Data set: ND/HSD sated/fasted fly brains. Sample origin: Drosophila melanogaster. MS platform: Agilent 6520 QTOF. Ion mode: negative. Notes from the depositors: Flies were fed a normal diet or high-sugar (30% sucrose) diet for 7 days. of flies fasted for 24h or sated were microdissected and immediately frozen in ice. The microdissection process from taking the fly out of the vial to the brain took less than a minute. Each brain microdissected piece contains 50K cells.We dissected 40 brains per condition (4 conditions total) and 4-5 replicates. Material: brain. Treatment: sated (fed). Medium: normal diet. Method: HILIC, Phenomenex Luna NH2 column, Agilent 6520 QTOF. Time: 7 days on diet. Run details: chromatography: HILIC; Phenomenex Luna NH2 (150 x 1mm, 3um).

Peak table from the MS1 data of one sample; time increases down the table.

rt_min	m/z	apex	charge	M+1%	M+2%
1.86	685.527	9.9e2	-	-	-
1.86	710.478	8.8e2	-	-	-
1.86	722.487	8.6e2	-	-	-
1.86	880.567	6.7e2	1	56	-
1.87	141.016	1.7e3	-	-	-
1.87	700.511	1.7e3	1	57	-
1.87	596.334	1.6e3	-	-	-
1.87	391.204	1.2e3	-	-	-
1.87	849.601	9.6e2	-	-	-
1.87	632.488	7.5e2	-	-	-
1.87	192.905	6.7e2	-	-	-
1.89	626.554	2.0e3	-	-	-
1.89	598.512	2.0e3	-	-	-
1.89	679.317	1.3e3	1	38	-
1.89	431.141	1.2e3	-	-	-
1.89	784.574	7.7e2	-	-	-
1.91	389.280	1.0e3	-	-	-
1.91	823.582	8.8e2	-	-	-
1.91	568.504	8.7e2	-	-	-
1.91	616.510	7.9e2	-	-	-
1.91	292.892	7.0e2	-	-	-
1.92	232.924	2.2e3	-	-	-
1.92	116.963	2.0e3	-	-	-
1.92	122.968	8.6e2	-	-	-
1.92	654.577	8.5e2	-	-	-
1.94	651.603	2.2e3	-	-	-
1.94	176.983	1.1e3	-	-	-
1.96	338.336	9.3e2	-	-	-
1.96	134.972	6.9e2	-	-	-
1.96	686.497	6.9e2	-	-	-
1.97	652.599	1.6e3	-	-	-
1.97	731.573	1.3e3	-	-	-
1.97	311.242	7.2e2	-	-	-
1.97	703.550	7.1e2	-	-	-
1.99	138.940	1.3e3	-	-	-
1.99	204.913	8.5e2	-	-	-
1.99	473.274	7.2e2	-	-	-
2.01	138.943	1.3e3	-	-	-
2.01	315.267	9.1e2	-	-	-
2.01	721.477	8.0e2	-	-	-
2.02	194.939	1.8e3	-	-	-
2.02	321.216	1.2e3	-	-	-
2.02	757.578	9.5e2	-	-	-
2.02	380.225	7.5e2	-	-	-
2.04	337.213	1.0e3	-	-	-
2.04	349.226	7.0e2	-	-	-
2.04	722.482	6.6e2	-	-	-
2.06	671.465	1.5e3	-	-	-
2.06	585.511	1.2e3	-	-	-
2.06	534.488	8.8e2	-	-	-
2.06	360.196	8.7e2	-	-	-
2.06	878.558	8.6e2	1	53	-
2.06	459.323	8.1e2	-	-	-
2.06	576.494	7.0e2	-	-	-
2.07	424.330	2.2e3	-	-	-
2.07	98.952	1.1e3	-	-	-
2.07	725.510	1.0e3	-	-	-
2.07	311.238	9.8e2	-	-	-
2.07	784.579	9.0e2	-	-	-
2.07	359.236	8.1e2	-	-	-
2.07	60.018	7.7e2	-	-	-
2.07	509.477	6.8e2	-	-	-
2.09	756.568	1.6e3	-	-	-
2.09	723.492	1.3e3	-	-	-
2.09	507.487	1.2e3	-	-	-
2.09	830.600	9.7e2	-	-	-
2.09	233.046	9.5e2	-	-	-
2.09	724.500	9.4e2	-	-	-
2.09	577.564	8.8e2	-	-	-
2.09	823.588	8.6e2	-	-	-
2.09	394.222	8.2e2	-	-	-
2.09	208.936	7.8e2	-	-	-
2.09	235.121	7.8e2	-	-	-
2.09	780.549	7.7e2	-	-	-
2.09	270.878	7.1e2	-	-	-
2.09	850.489	6.6e2	-	-	-
2.11	324.235	1.7e3	-	-	-
2.11	795.555	1.6e3	-	-	-
2.11	338.270	1.5e3	-	-	-
2.11	156.946	1.2e3	-	-	-
2.11	543.463	1.0e3	-	-	-
2.11	549.532	9.7e2	-	-	-
2.11	326.236	8.6e2	-	-	-
2.11	578.337	7.5e2	-	-	-
2.11	204.911	7.3e2	-	-	-
2.12	598.508	1.5e3	-	-	-
2.12	832.582	1.4e3	-	-	-
2.12	659.495	1.3e3	-	-	-
2.12	394.214	1.2e3	-	-	-
2.12	849.608	1.1e3	-	-	-
2.12	545.461	1.0e3	-	-	-
2.12	134.973	7.1e2	-	-	-
2.12	597.333	6.9e2	-	-	-
2.12	158.125	6.7e2	-	-	-
2.14	374.288	1.8e3	1	33	-
2.14	277.227	1.7e3	-	-	-
2.14	508.477	1.4e3	-	-	-
2.14	402.307	1.2e3	-	-	-
2.14	373.278	1.2e3	-	-	-
2.14	395.220	1.1e3	-	-	-
2.14	529.461	1.0e3	-	-	-
2.14	562.518	9.2e2	-	-	-
2.14	704.466	9.0e2	-	-	-
2.14	806.565	8.8e2	-	-	-
2.14	672.470	8.5e2	-	-	-
2.14	368.318	7.0e2	-	-	-
2.14	176.930	6.7e2	-	-	-
2.16	711.306	2.0e3	1	40	-
2.16	355.169	1.7e3	-	-	-
2.16	342.250	1.6e3	-	-	-
2.16	316.244	1.2e3	-	-	-
2.16	674.480	8.3e2	-	-	-
2.16	613.538	8.3e2	-	-	-
2.17	379.218	2.1e3	-	-	-
2.17	308.222	2.0e3	-	-	-
2.17	395.216	1.4e3	-	-	-
2.17	758.569	1.3e3	1	57	-
2.17	309.297	1.2e3	-	-	-
2.17	201.125	9.2e2	-	-	-
2.17	386.254	9.0e2	-	-	-
2.17	407.199	8.2e2	-	-	-
2.17	833.587	7.6e2	-	-	-
2.17	858.579	7.1e2	-	-	-
2.19	324.231	1.8e3	-	-	-
2.19	170.118	1.6e3	-	-	-
2.19	328.251	1.5e3	-	-	-
2.19	402.311	1.3e3	-	-	-
2.19	380.219	9.7e2	-	-	-
2.19	515.356	8.9e2	-	-	-
2.19	365.236	8.2e2	-	-	-
2.19	786.546	7.5e2	-	-	-
2.19	858.591	6.7e2	-	-	-
2.21	277.230	2.1e3	-	-	-
2.21	370.259	1.9e3	-	-	-
2.21	388.272	1.4e3	-	-	-
2.21	756.559	1.4e3	-	-	-
2.21	352.245	1.4e3	-	-	-
2.21	812.543	1.3e3	-	-	-
2.21	310.306	1.3e3	-	-	-
2.21	389.266	1.3e3	-	-	-
2.21	834.586	1.0e3	1	59	-
2.21	315.271	1.0e3	-	-	-
2.21	363.232	9.9e2	-	-	-
2.21	604.524	8.2e2	-	-	-
2.21	277.122	7.5e2	-	-	-
2.21	249.036	7.0e2	-	-	-
2.22	334.235	1.8e3	-	-	-
2.22	302.282	1.4e3	-	-	-
2.22	338.329	1.1e3	-	-	-
2.22	545.454	7.5e2	-	-	-
2.24	333.233	1.4e3	-	-	-
2.24	313.255	1.1e3	-	-	-
2.24	200.130	8.6e2	-	-	-
2.24	351.244	8.5e2	-	-	-
2.24	411.260	8.3e2	-	-	-
2.24	366.234	7.6e2	-	-	-
2.24	94.980	6.8e2	-	-	-
2.26	364.226	1.7e3	-	-	-
2.26	302.286	1.3e3	-	-	-
2.26	225.186	1.1e3	-	-	-
2.26	321.219	9.2e2	-	-	-
2.26	299.263	8.9e2	-	-	-
2.26	368.229	8.8e2	-	-	-
2.26	215.139	8.6e2	-	-	-
2.26	349.234	7.8e2	-	-	-
2.26	725.508	7.4e2	-	-	-
2.26	375.287	7.4e2	-	-	-
2.27	219.175	1.5e3	-	-	-
2.27	389.259	1.2e3	-	-	-
2.27	311.241	1.0e3	-	-	-
2.27	256.241	8.4e2	-	-	-
2.27	365.226	8.1e2	-	-	-
2.29	247.044	1.2e3	-	-	-
2.31	291.219	7.1e2	-	-	-
2.32	723.488	6.8e2	-	-	-
2.36	362.212	1.3e3	-	-	-
2.37	158.124	7.0e2	-	-	-
2.39	998.019	7.0e2	-	-	-
2.41	123.012	2.2e3	-	-	-
2.41	346.215	1.8e3	-	-	-
2.41	163.112	1.5e3	-	-	-
2.41	375.209	9.6e2	-	-	-
2.41	365.231	8.9e2	-	-	-
2.42	364.222	1.9e3	-	-	-
2.42	174.956	1.5e3	-	-	-
2.42	115.076	1.4e3	-	-	-
2.42	380.218	1.0e3	-	-	-
2.44	355.175	1.3e3	-	-	-
2.44	168.962	1.2e3	-	-	-
2.44	380.222	1.1e3	-	-	-
2.44	336.897	7.9e2	-	-	-
2.44	256.237	7.1e2	-	-	-
2.44	717.527	6.7e2	-	-	-
2.44	581.956	6.7e2	-	-	-
2.46	328.248	2.1e3	1	24	-
2.46	565.542	1.7e3	-	-	-
2.46	155.947	1.4e3	-	-	-
2.46	156.946	1.2e3	-	-	-
2.46	409.210	1.0e3	-	-	-
2.46	324.227	1.0e3	-	-	-
2.46	208.135	7.2e2	-	-	-
2.47	232.924	1.6e3	-	-	-
2.47	373.277	1.0e3	-	-	-
2.47	120.039	9.9e2	-	-	-
2.47	210.912	7.7e2	-	-	-
2.49	181.134	1.2e3	-	-	-
2.49	687.542	9.2e2	-	-	-
2.49	349.235	9.0e2	-	-	-
2.51	199.152	2.3e3	-	-	-
2.51	1000.925	2.1e3	-	-	-
2.51	969.000	1.5e3	-	-	-
2.51	727.993	1.5e3	-	-	-
2.51	292.891	1.0e3	-	-	-
2.51	387.278	9.6e2	-	-	-
2.51	1042.040	8.8e2	-	-	-
2.51	319.151	8.4e2	-	-	-
2.51	329.251	8.2e2	-	-	-
2.51	866.997	7.3e2	-	-	-
2.52	143.107	2.1e3	-	-	-
2.52	212.074	1.5e3	-	-	-
2.52	129.091	1.2e3	-	-	-
2.52	409.309	8.2e2	-	-	-
2.52	261.062	7.1e2	-	-	-
2.54	545.456	1.3e3	-	-	-
2.54	179.075	1.1e3	-	-	-
2.54	211.134	9.4e2	-	-	-
2.56	482.327	1.2e3	1	41	-
2.56	258.921	9.9e2	-	-	-
2.56	866.006	7.8e2	-	-	-
2.56	496.343	7.7e2	-	-	-
2.57	940.002	9.1e2	-	-	-
2.57	1031.980	8.5e2	-	-	-
2.57	355.248	8.0e2	-	-	-
2.57	345.252	7.3e2	-	-	-
2.57	1034.990	7.0e2	-	-	-
2.59	855.984	7.8e2	-	-	-
2.61	848.604	1.5e3	1	38	-
2.61	697.481	1.4e3	1	62	-
2.61	212.076	1.2e3	-	-	-
2.61	388.267	1.1e3	-	-	-
2.61	671.464	1.0e3	-	-	-
2.61	758.565	7.7e2	-	-	-
2.61	767.524	7.5e2	-	-	-
2.61	826.542	7.5e2	-	-	-
2.61	852.541	7.4e2	-	-	-
2.62	764.530	1.8e3	-	-	-
2.62	804.572	1.1e3	1	57	57
2.62	812.548	1.1e3	-	-	-
2.62	278.175	1.0e3	-	-	-
2.62	830.591	9.9e2	-	-	-
2.62	183.149	9.8e2	-	-	-
2.62	429.334	9.3e2	-	-	-
2.62	802.562	9.2e2	1	56	-
2.62	828.568	8.4e2	-	-	-
2.62	768.536	8.0e2	-	-	-
2.62	317.219	7.5e2	-	-	-
2.64	401.303	2.1e3	-	-	-
2.64	341.279	1.8e3	-	-	-
2.64	762.531	1.2e3	-	-	-
2.64	838.556	1.1e3	1	60	-
2.64	756.554	1.0e3	-	-	-
2.64	165.980	9.2e2	-	-	-
2.64	136.015	8.7e2	-	-	-
2.64	695.460	8.5e2	-	-	-
2.64	121.032	8.2e2	-	-	-
2.64	397.250	7.7e2	-	-	-
2.66	401.299	1.7e3	-	-	-
2.66	616.327	1.7e3	-	-	-
2.66	230.094	9.0e2	-	-	-
2.67	235.119	2.1e3	-	-	-
2.67	576.327	2.0e3	-	-	-
2.67	614.310	1.9e3	1	40	-
2.67	584.354	1.9e3	-	-	-
2.67	478.293	1.7e3	1	38	-
2.67	504.307	1.6e3	1	40	-
2.67	506.323	1.3e3	1	40	-
2.67	253.216	1.0e3	-	-	-
2.67	460.254	7.6e2	-	-	-
2.67	457.233	7.0e2	-	-	-
2.69	526.313	2.3e3	1	30	-
2.69	409.233	2.0e3	-	-	-
2.69	295.138	1.9e3	1	23	-
2.69	192.068	1.8e3	-	-	-
2.69	588.296	1.8e3	-	-	-
2.69	590.311	1.2e3	-	-	-
2.69	455.217	7.8e2	-	-	-
2.69	431.215	7.7e2	-	-	-
2.69	324.220	7.3e2	-	-	-
2.71	280.414	7.4e2	-	-	-
2.74	687.544	6.9e2	-	-	-
2.76	565.114	1.4e3	-	-	-
2.76	258.922	6.6e2	-	-	-
2.77	134.048	1.6e3	-	-	-
2.77	623.570	1.0e3	-	-	-
2.77	199.164	9.7e2	-	-	-
2.77	1030.005	7.9e2	-	-	-
2.77	785.503	6.6e2	-	-	-
2.79	186.971	6.8e2	-	-	-
2.82	810.543	8.4e2	-	-	-
2.84	802.497	7.4e2	-	-	-
2.86	759.594	1.2e3	-	-	-
2.86	674.510	1.0e3	-	-	-
2.86	824.513	9.8e2	1	43	87
2.86	798.490	9.6e2	1	45	-
2.86	752.560	9.2e2	-	-	-
2.86	822.499	7.9e2	1	43	-
2.87	253.219	1.2e3	-	-	-
2.87	676.520	1.1e3	-	-	-
2.89	278.243	1.4e3	-	-	-
2.89	796.481	6.9e2	-	-	-
2.91	684.460	6.9e2	-	-	-
2.92	800.490	1.1e3	1	50	-
2.92	814.464	7.3e2	-	-	-
2.92	798.500	7.3e2	-	-	-
2.96	173.957	1.7e3	-	-	-
2.96	192.902	9.2e2	-	-	-
2.96	176.928	7.3e2	-	-	-
2.97	624.561	7.1e2	-	-	-
2.99	635.408	1.3e3	1	64	-
2.99	696.315	1.1e3	-	-	-
2.99	199.170	9.4e2	-	-	-
2.99	176.982	9.3e2	-	-	-
2.99	352.856	6.7e2	-	-	-
3.01	235.181	2.1e3	-	-	-
3.01	155.947	1.4e3	-	-	-
3.01	1010.566	9.9e2	1	63	-
3.02	473.304	1.9e3	1	44	-
3.04	282.277	1.1e3	-	-	-
3.06	725.499	6.7e2	-	-	-
3.07	258.923	9.5e2	-	-	-
3.07	150.937	8.5e2	-	-	-
3.07	192.065	7.0e2	-	-	-
3.09	501.336	1.9e3	1	49	-
3.09	709.525	1.3e3	-	-	-
3.09	609.378	9.4e2	-	-	-
3.09	610.384	7.6e2	-	-	-
3.09	279.242	7.2e2	-	-	-
3.09	697.299	6.8e2	-	-	-
3.11	210.914	1.4e3	-	-	-
3.12	681.494	1.4e3	-	-	-
3.12	138.939	7.8e2	-	-	-
3.14	266.089	1.8e3	-	-	-
3.16	285.100	1.6e3	-	-	-
3.16	673.514	9.9e2	1	50	-
3.17	319.150	6.9e2	-	-	-
3.19	697.476	7.5e2	-	-	-
3.21	270.880	1.2e3	-	-	-
3.21	653.464	8.8e2	1	57	-
3.21	237.098	8.1e2	-	-	-
3.21	134.972	8.0e2	-	-	-
3.22	116.962	1.6e3	-	-	-
3.22	176.046	1.4e3	-	-	-
3.22	208.073	1.4e3	-	-	-
3.22	132.936	1.2e3	-	-	-
3.22	477.324	1.1e3	-	-	-
3.22	258.921	1.1e3	-	-	-
3.22	152.062	6.7e2	-	-	-
3.24	527.306	1.2e3	-	-	-
3.24	192.904	8.9e2	-	-	-
3.26	1015.984	1.2e3	-	-	-
3.26	691.977	1.2e3	-	-	-
3.26	336.896	8.6e2	-	-	-
3.27	121.030	1.0e3	-	-	-
3.27	675.511	8.3e2	-	-	-
3.27	129.091	7.1e2	-	-	-
3.29	596.333	2.3e3	-	-	-
3.29	281.036	1.3e3	-	-	-
3.29	677.523	1.2e3	1	39	-
3.29	135.049	6.9e2	-	-	-
3.31	603.450	1.6e3	1	36	-
3.31	611.489	1.3e3	1	56	-
3.31	176.984	9.6e2	-	-	-
3.31	212.075	7.5e2	-	-	-
3.32	243.062	2.1e3	-	-	-
3.32	232.923	1.7e3	-	-	-
3.32	304.063	1.6e3	-	-	-
3.32	494.361	1.4e3	-	-	-
3.32	363.240	1.2e3	-	-	-
3.32	208.070	1.2e3	-	-	-
3.32	349.247	1.1e3	-	-	-
3.32	233.048	7.9e2	-	-	-
3.34	210.917	1.1e3	-	-	-
3.34	597.342	8.6e2	-	-	-
3.34	152.932	7.8e2	-	-	-
3.34	508.337	7.4e2	-	-	-
3.36	247.049	1.0e3	-	-	-
3.36	649.490	8.8e2	-	-	-
3.36	673.504	7.3e2	-	-	-
3.39	506.328	1.2e3	1	53	-
3.41	713.498	1.4e3	-	-	-
3.42	174.955	1.5e3	-	-	-
3.42	285.046	9.6e2	-	-	-
3.44	336.899	9.5e2	-	-	-
3.44	199.168	6.7e2	-	-	-
3.46	255.033	8.1e2	-	-	-
3.47	247.043	1.4e3	-	-	-
3.47	208.935	7.1e2	-	-	-
3.47	538.262	7.0e2	-	-	-
3.49	482.315	1.4e3	-	-	-
3.49	176.982	1.2e3	-	-	-
